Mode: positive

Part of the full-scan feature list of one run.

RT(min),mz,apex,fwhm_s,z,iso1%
16.14,624.633,8.7e1,10,-,-
16.14,380.331,7.8e1,4,-,-
16.14,377.294,7.3e1,4,-,-
16.14,630.591,7.2e1,4,-,-
16.14,502.427,6.9e1,8,-,-
16.14,516.445,6.4e1,6,-,-
16.14,474.387,4.7e1,4,-,-
16.14,726.640,4.6e1,7,-,-
16.14,383.326,4.3e1,7,-,-
16.14,700.676,3.3e1,4,-,-
16.15,551.528,1.2e2,7,-,-
16.15,545.462,9.6e1,7,-,-
16.15,465.411,9.4e1,13,-,-
16.15,447.368,8.7e1,8,-,-
16.15,644.509,7.0e1,6,-,-
16.15,660.640,7.0e1,4,-,-
16.15,420.354,4.9e1,13,-,-
16.15,672.646,4.4e1,3,-,-
16.15,688.679,4.4e1,3,-,-
16.15,472.381,4.2e1,5,-,-
16.15,353.287,4.2e1,5,-,-
16.15,456.447,3.8e1,11,-,-
16.15,497.390,3.6e1,4,-,-
16.16,335.277,1.1e2,8,-,-
16.16,487.381,1.1e2,20,-,-
16.16,561.505,9.4e1,7,-,-
16.16,543.443,9.3e1,6,-,-
16.16,506.474,9.2e1,5,-,-
16.16,421.358,7.3e1,4,-,-
16.16,674.655,7.1e1,6,-,-
16.16,427.386,6.3e1,3,-,-
16.16,569.582,4.8e1,4,-,-
16.16,542.577,3.4e1,6,-,-
16.16,251.186,3.2e1,9,-,-
16.17,620.612,1.1e2,15,-,-
16.17,537.518,1.1e2,5,-,-
16.17,479.425,9.8e1,10,-,-
16.17,453.405,9.3e1,17,-,-
16.17,459.350,9.1e1,18,-,-
16.17,565.549,9.0e1,5,-,-
16.17,558.491,8.7e1,11,-,-
16.17,495.465,8.4e1,10,-,-
16.17,533.482,8.3e1,4,-,-
16.17,740.649,3.9e1,6,-,-
16.17,713.618,3.9e1,4,-,-
16.17,351.277,3.0e1,11,-,-
16.18,560.509,1.1e2,9,-,-
16.18,584.492,9.6e1,15,-,-
16.18,491.431,9.0e1,12,-,-
16.18,422.369,8.1e1,19,-,-
16.18,630.602,7.3e1,6,-,-
16.18,640.578,6.4e1,4,-,-
16.18,660.508,6.3e1,4,-,-
16.18,382.345,3.7e1,5,-,-
16.18,395.344,3.7e1,14,-,-
16.19,577.542,9.3e1,8,-,-
16.19,492.452,9.3e1,5,-,-
16.19,506.464,9.2e1,7,-,-
16.19,610.619,8.3e1,4,-,-
16.19,698.595,8.2e1,6,-,-
16.19,439.395,7.9e1,5,-,-
16.19,484.497,4.1e1,7,-,-
16.19,696.605,4.0e1,5,-,-
16.19,688.523,4.0e1,4,-,-
16.19,678.249,3.7e1,5,-,-
16.19,477.409,9.7e1,22,-,-
16.19,507.466,9.3e1,4,-,-
16.19,505.443,8.5e1,27,-,-
16.19,600.546,7.8e1,5,-,-
16.19,411.363,7.4e1,14,-,-
16.19,446.351,6.7e1,8,-,-
16.19,273.165,6.6e1,5,-,-
16.19,146.985,6.5e1,7,-,-
16.19,471.363,5.6e1,11,-,-
16.19,484.487,5.2e1,11,-,-
16.19,678.689,4.9e1,4,-,-
16.19,352.307,4.4e1,9,-,-
16.19,358.263,3.1e1,7,-,-
16.20,702.546,1.0e2,21,1,61
16.20,518.453,9.0e1,5,-,-
16.20,547.499,7.9e1,3,-,-
16.20,517.444,7.9e1,12,-,-
16.20,684.610,6.9e1,5,-,-
16.20,633.602,6.8e1,6,-,-
16.20,555.447,6.3e1,5,-,-
16.20,661.513,4.1e1,4,-,-
16.20,556.578,3.8e1,5,-,-
16.21,589.545,7.3e1,7,-,-
16.21,393.318,5.6e1,11,-,-
16.21,712.637,4.7e1,6,-,-
16.21,483.464,4.7e1,3,-,-
16.21,689.545,4.4e1,7,-,-
16.21,229.144,3.2e1,6,-,-
16.22,622.614,1.1e2,4,-,-
16.22,574.524,1.0e2,4,-,-
16.22,648.632,9.5e1,9,-,-
16.22,555.457,6.7e1,4,-,-
16.22,758.584,4.2e1,5,-,-
16.22,141.988,4.2e1,9,-,-
16.22,729.623,3.9e1,6,-,-
